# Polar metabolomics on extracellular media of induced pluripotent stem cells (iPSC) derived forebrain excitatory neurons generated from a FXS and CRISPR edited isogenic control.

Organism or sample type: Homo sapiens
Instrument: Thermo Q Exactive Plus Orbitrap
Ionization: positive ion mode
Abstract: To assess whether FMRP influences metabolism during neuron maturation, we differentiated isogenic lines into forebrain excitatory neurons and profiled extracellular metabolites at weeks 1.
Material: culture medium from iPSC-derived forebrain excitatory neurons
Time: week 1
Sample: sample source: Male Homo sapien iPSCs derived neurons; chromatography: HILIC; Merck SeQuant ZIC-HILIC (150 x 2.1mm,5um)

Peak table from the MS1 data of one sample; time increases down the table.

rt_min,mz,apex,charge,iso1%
9.10,184.097,4.7e4,-,-
9.10,188.071,3.8e4,-,-
9.10,133.097,3.6e4,-,-
9.10,150.027,3.5e4,-,-
9.10,191.093,3.2e4,-,-
9.10,216.123,3.1e4,-,-
9.10,134.081,2.8e4,-,-
9.13,104.071,5.0e5,-,-
9.13,126.103,4.8e4,-,-
9.13,253.984,4.1e4,-,-
9.13,175.098,3.5e4,-,-
9.13,199.108,3.3e4,-,-
9.13,176.082,3.0e4,-,-
9.13,141.984,2.6e4,-,-
9.13,135.077,2.4e4,-,-
9.15,118.082,9.3e4,-,-
9.15,137.984,6.4e4,-,-
9.15,213.123,4.8e4,-,-
9.15,215.158,4.5e4,-,-
9.15,181.031,4.3e4,-,-
9.15,184.108,3.9e4,-,-
9.15,188.129,3.8e4,-,-
9.15,254.021,3.2e4,-,-
9.15,192.077,3.0e4,-,-
9.15,227.103,2.8e4,-,-
9.15,156.015,2.7e4,-,-
9.15,132.077,2.6e4,-,-
9.18,111.069,1.1e5,-,-
9.18,260.076,7.6e4,-,-
9.18,218.039,6.1e4,-,-
9.18,105.066,5.8e4,-,-
9.18,162.929,4.8e4,-,-
9.18,164.128,3.7e4,-,-
9.18,105.111,3.5e4,-,-
9.18,163.087,2.5e4,-,-
9.18,232.118,2.3e4,-,-
9.20,340.062,5.6e4,-,-
9.20,155.982,4.2e4,-,-
9.20,103.055,3.7e4,-,-
9.20,234.016,3.5e4,-,-
9.20,89.060,3.3e4,-,-
9.20,85.029,2.6e4,-,-
9.22,104.071,5.1e5,-,-
9.22,296.098,4.6e5,1,13
9.22,278.087,2.7e5,-,-
9.22,318.080,1.1e5,-,-
9.22,120.973,5.7e4,-,-
9.22,100.023,3.9e4,-,-
9.22,151.035,3.9e4,-,-
9.22,154.061,3.8e4,-,-
9.25,298.053,1.4e5,-,-
9.25,202.922,7.0e4,-,-
9.25,276.119,6.8e4,-,-
9.25,205.082,4.5e4,-,-
9.25,212.033,4.0e4,-,-
9.25,236.164,3.9e4,-,-
9.25,320.035,3.6e4,-,-
9.25,83.086,3.6e4,-,-
9.25,84.056,2.8e4,-,-
9.27,128.954,3.8e5,-,-
9.27,235.050,2.8e4,-,-
9.30,139.123,4.5e5,-,-
9.30,192.033,3.4e5,-,-
9.30,146.027,1.7e5,-,-
9.30,118.083,1.1e5,-,-
9.30,144.928,5.5e4,-,-
9.30,136.950,5.5e4,-,-
9.30,201.160,4.2e4,-,-
9.30,170.118,3.5e4,-,-
9.30,289.976,3.5e4,-,-
9.30,147.055,3.3e4,-,-
9.30,174.113,3.3e4,-,-
9.30,393.297,3.2e4,-,-
9.30,179.118,3.2e4,-,-
9.30,150.091,3.1e4,-,-
9.30,288.192,3.0e4,-,-
9.30,159.100,2.8e4,-,-
9.30,83.050,2.8e4,-,-
9.30,197.092,2.4e4,-,-
9.32,111.069,8.2e4,-,-
9.32,186.944,7.7e4,-,-
9.32,195.974,4.1e4,-,-
9.35,90.092,5.3e5,-,-
9.35,251.989,7.9e4,-,-
9.35,122.007,7.8e4,-,-
9.35,388.181,5.7e4,-,-
9.35,197.009,5.4e4,-,-
9.35,219.073,4.8e4,-,-
9.35,171.959,3.2e4,-,-
9.35,185.092,2.9e4,-,-
9.37,118.082,1.1e5,-,-
9.37,161.096,9.6e4,-,-
9.37,108.056,7.4e4,-,-
9.37,235.996,5.2e4,-,-
9.37,118.074,3.9e4,-,-
9.37,143.049,3.7e4,-,-
9.37,118.099,3.7e4,-,-
9.37,241.180,3.4e4,-,-
9.37,220.097,2.2e4,-,-
9.39,96.958,5.9e4,-,-
9.39,205.086,3.3e4,-,-
9.42,254.175,4.1e4,-,-
9.44,394.145,2.3e5,1,18
9.44,416.128,6.5e4,-,-
9.44,180.138,4.2e4,-,-
9.44,150.066,4.1e4,-,-
9.44,142.098,3.7e4,-,-
9.44,582.273,3.6e4,-,-
9.44,183.078,3.1e4,-,-
9.47,121.040,4.2e4,-,-
9.47,260.983,3.6e4,-,-
9.47,83.086,3.5e4,-,-
9.47,345.090,3.3e4,-,-
9.47,194.137,2.3e4,-,-
9.49,323.108,3.3e5,1,14
9.49,263.013,1.8e5,-,-
9.49,175.144,5.6e4,-,-
9.49,235.092,5.5e4,-,-
9.49,212.085,5.2e4,-,-
9.49,169.072,4.9e4,-,-
9.49,234.054,4.5e4,-,-
9.49,170.065,4.3e4,-,-
9.49,178.098,3.8e4,-,-
9.49,208.170,3.3e4,-,-
9.49,139.098,3.1e4,-,-
9.49,108.081,3.1e4,-,-
9.52,182.085,1.2e5,-,-
9.52,152.082,9.9e4,-,-
9.52,198.025,9.6e4,-,-
9.52,284.995,7.3e4,-,-
9.52,110.075,6.4e4,-,-
9.52,271.027,4.2e4,-,-
9.52,178.036,3.7e4,-,-
9.54,249.045,1.8e5,-,-
9.54,165.051,7.6e4,-,-
9.54,214.002,6.7e4,-,-
9.54,280.040,5.4e4,-,-
9.54,158.084,4.1e4,-,-
9.54,388.028,2.6e4,-,-
9.56,168.077,1.1e5,-,-
9.56,207.018,2.9e4,-,-
9.59,156.071,1.9e5,-,-
9.59,212.106,4.9e4,-,-
9.59,315.050,4.8e4,-,-
9.59,272.186,4.6e4,-,-
9.59,104.037,3.0e4,-,-
9.61,93.045,3.4e5,-,-
9.61,110.076,6.4e4,-,-
9.61,450.102,6.2e4,-,-
9.61,187.108,3.6e4,-,-
9.61,172.169,3.3e4,-,-
9.61,156.090,3.3e4,-,-
9.61,156.061,3.3e4,-,-
9.61,215.158,3.2e4,-,-
9.61,121.069,2.7e4,-,-
9.61,95.086,2.6e4,-,-
9.64,120.081,4.3e5,-,-
9.64,291.155,2.9e5,1,12
9.64,331.147,1.6e5,-,-
9.64,466.994,5.6e4,-,-
9.64,273.144,5.4e4,-,-
9.64,156.088,5.3e4,-,-
9.64,650.071,4.7e4,-,-
9.64,199.987,3.2e4,-,-
9.64,406.039,3.1e4,-,-
9.64,168.066,3.0e4,-,-
9.64,167.013,3.0e4,-,-
9.64,119.093,2.4e4,-,-
9.66,449.021,2.2e5,-,-
9.66,111.069,1.1e5,-,-
9.66,351.040,9.7e4,-,-
9.66,665.046,8.3e4,-,-
9.66,435.042,5.1e4,-,-
9.66,159.076,3.6e4,-,-
9.66,198.124,3.6e4,-,-
9.66,156.014,3.6e4,-,-
9.69,157.083,6.1e4,-,-
9.69,413.060,5.6e4,-,-
9.69,627.086,5.5e4,-,-
9.69,643.052,5.0e4,-,-
9.69,279.093,4.4e4,-,-
9.69,167.090,4.1e4,-,-
9.69,258.046,4.0e4,-,-
9.69,162.091,2.8e4,-,-
9.69,118.123,2.7e4,-,-
9.71,70.066,3.2e5,-,-
9.71,171.088,1.0e5,-,-
9.71,140.002,4.6e4,-,-
9.71,232.997,4.5e4,-,-
9.71,224.114,3.6e4,-,-
9.71,121.084,3.3e4,-,-
9.71,164.008,3.2e4,-,-
9.71,164.128,2.8e4,-,-
9.73,111.092,4.4e5,-,-
9.73,100.112,3.5e5,-,-
9.73,295.150,2.6e5,1,12
9.73,190.097,2.4e5,-,-
9.73,332.109,2.2e5,-,-
9.73,166.098,1.3e5,-,-
9.73,148.087,1.2e5,-,-
9.73,97.040,1.1e5,-,-
9.73,110.068,6.7e4,-,-
9.73,142.026,6.0e4,-,-
9.73,212.084,5.4e4,-,-
9.73,162.076,4.9e4,-,-
9.73,234.087,3.9e4,-,-
9.73,152.107,3.6e4,-,-
9.73,131.082,3.3e4,-,-
9.73,240.108,3.2e4,-,-
9.73,238.119,3.0e4,-,-
9.73,196.097,2.7e4,-,-
9.73,94.048,2.6e4,-,-
9.76,427.039,4.3e5,1,13
9.76,411.062,4.0e5,1,24
9.76,433.044,3.0e5,1,31
9.76,455.038,2.1e5,1,20
9.76,126.092,1.4e5,-,-
9.76,527.158,1.4e5,1,28
9.76,649.069,1.2e5,-,-
9.76,140.986,4.3e4,-,-
9.76,168.102,4.2e4,-,-
9.76,137.107,4.0e4,-,-
9.76,109.040,3.7e4,-,-
9.76,174.112,3.3e4,-,-
9.78,118.083,1.1e5,-,-
9.78,217.032,8.4e4,-,-
9.78,156.058,6.3e4,-,-
9.78,232.140,5.7e4,-,-
9.78,671.063,5.2e4,-,-
9.78,261.121,4.7e4,-,-
9.78,188.082,4.6e4,-,-
9.78,156.097,4.5e4,-,-
9.78,450.025,3.6e4,-,-
9.78,206.067,3.3e4,-,-
9.78,180.138,3.2e4,-,-
9.78,135.081,3.1e4,-,-
9.78,118.098,3.1e4,-,-
9.81,218.125,1.2e5,-,-
9.81,274.023,9.9e4,-,-
9.81,190.119,7.3e4,-,-
9.81,428.021,6.7e4,-,-
9.81,254.987,5.9e4,-,-
9.81,110.076,5.7e4,-,-
9.81,150.091,5.6e4,-,-
9.81,74.099,4.7e4,-,-
9.81,192.077,4.5e4,-,-
9.81,859.076,3.9e4,-,-
9.81,149.096,3.9e4,-,-
9.81,865.091,3.9e4,-,-
9.81,212.106,3.7e4,-,-
9.83,282.082,2.0e5,-,-
9.83,118.091,9.3e4,-,-
9.83,122.060,7.2e4,-,-
9.83,206.093,4.8e4,-,-
9.83,208.108,4.5e4,-,-
9.83,209.129,4.0e4,-,-
9.83,179.030,3.5e4,-,-
9.83,149.107,3.3e4,-,-
9.83,174.149,3.1e4,-,-
9.83,184.060,2.8e4,-,-
9.85,264.071,6.1e4,-,-
9.85,132.089,5.1e4,-,-
9.85,192.102,3.9e4,-,-
9.85,143.040,2.7e4,-,-
9.85,158.077,2.7e4,-,-
9.88,122.071,2.1e5,-,-
9.88,277.093,6.0e4,-,-
9.88,154.050,5.1e4,-,-
9.88,221.003,4.7e4,-,-
9.88,217.019,4.2e4,-,-
9.88,173.092,4.1e4,-,-
9.88,113.091,3.1e4,-,-
9.90,210.113,6.4e4,-,-
9.90,221.074,3.3e4,-,-
9.90,150.103,3.0e4,-,-
9.90,170.065,2.5e4,-,-
9.93,358.972,5.0e4,-,-
9.93,133.097,3.8e4,-,-
9.93,188.130,3.5e4,-,-
9.95,112.040,5.2e4,-,-
9.95,166.123,4.2e4,-,-
9.95,232.040,4.1e4,-,-
9.95,167.082,3.9e4,-,-
9.95,244.067,3.7e4,-,-
9.95,150.027,3.6e4,-,-
9.95,197.129,2.8e4,-,-
9.98,178.059,3.4e5,-,-
9.98,279.093,4.0e4,-,-
9.98,405.199,3.8e4,-,-
9.98,199.987,3.6e4,-,-
10.00,251.054,4.1e4,-,-
10.00,199.015,3.6e4,-,-
10.00,445.165,3.5e4,-,-
10.00,128.090,3.3e4,-,-
10.02,112.051,4.8e4,-,-
10.02,106.053,4.3e4,-,-
10.02,112.112,4.2e4,-,-
10.02,131.082,3.2e4,-,-
10.02,287.017,3.0e4,-,-
10.05,171.959,4.4e4,-,-
10.05,237.164,4.3e4,-,-
10.05,239.149,4.1e4,-,-
10.10,104.103,3.2e5,-,-
10.10,104.073,1.1e5,-,-
10.10,124.112,4.7e4,-,-
10.10,167.013,3.9e4,-,-
10.10,71.069,3.9e4,-,-
10.12,200.041,1.0e5,-,-
10.12,220.925,7.2e4,-,-
10.12,159.100,4.1e4,-,-
10.12,115.050,3.7e4,-,-
10.12,134.118,3.6e4,-,-
10.12,236.164,3.6e4,-,-
10.12,202.108,3.0e4,-,-
10.14,105.104,4.0e5,-,-
10.14,125.038,2.0e5,-,-
10.14,203.007,1.9e5,-,-
10.14,221.186,1.5e5,-,-
10.14,120.972,7.1e4,-,-
10.14,136.950,6.9e4,-,-
10.14,217.130,5.1e4,-,-
10.14,183.078,4.2e4,-,-
10.14,213.123,3.4e4,-,-
10.17,197.008,8.7e4,-,-
10.17,155.982,5.6e4,-,-
10.17,238.898,3.8e4,-,-
10.19,104.141,1.7e5,-,-
10.19,96.958,6.8e4,-,-
10.19,129.139,5.4e4,-,-
10.19,170.129,3.4e4,-,-
10.19,199.986,3.0e4,-,-
10.22,104.115,1.6e5,-,-
10.22,295.150,1.4e5,-,-
10.22,175.119,9.3e4,-,-
10.22,548.259,4.4e4,-,-
10.22,287.121,4.2e4,-,-
10.22,135.077,4.0e4,-,-
10.22,251.989,3.9e4,-,-
10.22,108.056,3.8e4,-,-
10.22,83.050,3.7e4,-,-
10.22,152.107,3.5e4,-,-
10.22,232.169,3.1e4,-,-
10.22,359.153,2.8e4,-,-
10.24,309.165,4.4e5,1,14
10.24,177.958,2.3e4,-,-
10.27,104.113,1.4e5,-,-
10.27,104.119,1.2e5,-,-
10.27,331.147,9.7e4,-,-
10.29,265.139,4.5e5,1,18
10.29,81.045,3.2e5,1,9
10.29,92.037,2.3e5,-,-
10.29,291.155,1.7e5,-,-
10.29,351.151,8.9e4,-,-
10.29,130.098,5.7e4,-,-
10.29,123.068,5.1e4,-,-
10.29,104.115,5.0e4,-,-
10.29,156.981,4.7e4,-,-
10.29,150.027,4.4e4,-,-
10.29,121.076,4.1e4,-,-
10.29,150.103,2.4e4,-,-
10.31,247.129,4.0e4,-,-
10.34,104.111,4.1e5,-,-
10.34,186.912,6.3e4,-,-
10.34,144.927,5.5e4,-,-
10.34,190.097,3.6e4,-,-
10.34,131.082,3.5e4,-,-
10.34,257.149,2.3e4,-,-
10.34,283.165,2.0e4,-,-
10.36,104.104,2.9e5,-,-
10.36,118.082,7.7e4,-,-
10.36,262.907,7.4e4,-,-
10.36,257.930,4.0e4,-,-
10.36,122.067,3.8e4,-,-
10.36,205.118,3.4e4,-,-
10.36,94.046,3.2e4,-,-
10.36,173.165,3.1e4,-,-
10.36,203.956,2.7e4,-,-
10.36,280.162,2.5e4,-,-
10.36,136.112,2.4e4,-,-
10.36,178.086,2.4e4,-,-
10.39,141.139,2.6e5,-,-
10.39,139.098,2.6e5,-,-
10.39,143.118,9.2e4,-,-
10.39,268.111,9.1e4,-,-
10.39,476.199,4.5e4,-,-
10.39,113.030,4.4e4,-,-
10.39,178.035,3.8e4,-,-
10.39,187.108,3.3e4,-,-
10.39,122.060,3.1e4,-,-
10.39,286.237,2.5e4,-,-
10.41,81.045,3.4e5,-,-
10.41,218.984,1.3e5,-,-
10.41,427.095,1.3e5,-,-
10.41,208.170,2.8e4,-,-
10.41,82.066,2.6e4,-,-
10.41,168.066,2.4e4,-,-
10.41,225.123,2.3e4,-,-
10.41,236.995,2.2e4,-,-
10.43,266.109,1.7e5,-,-
10.43,163.098,1.2e5,-,-
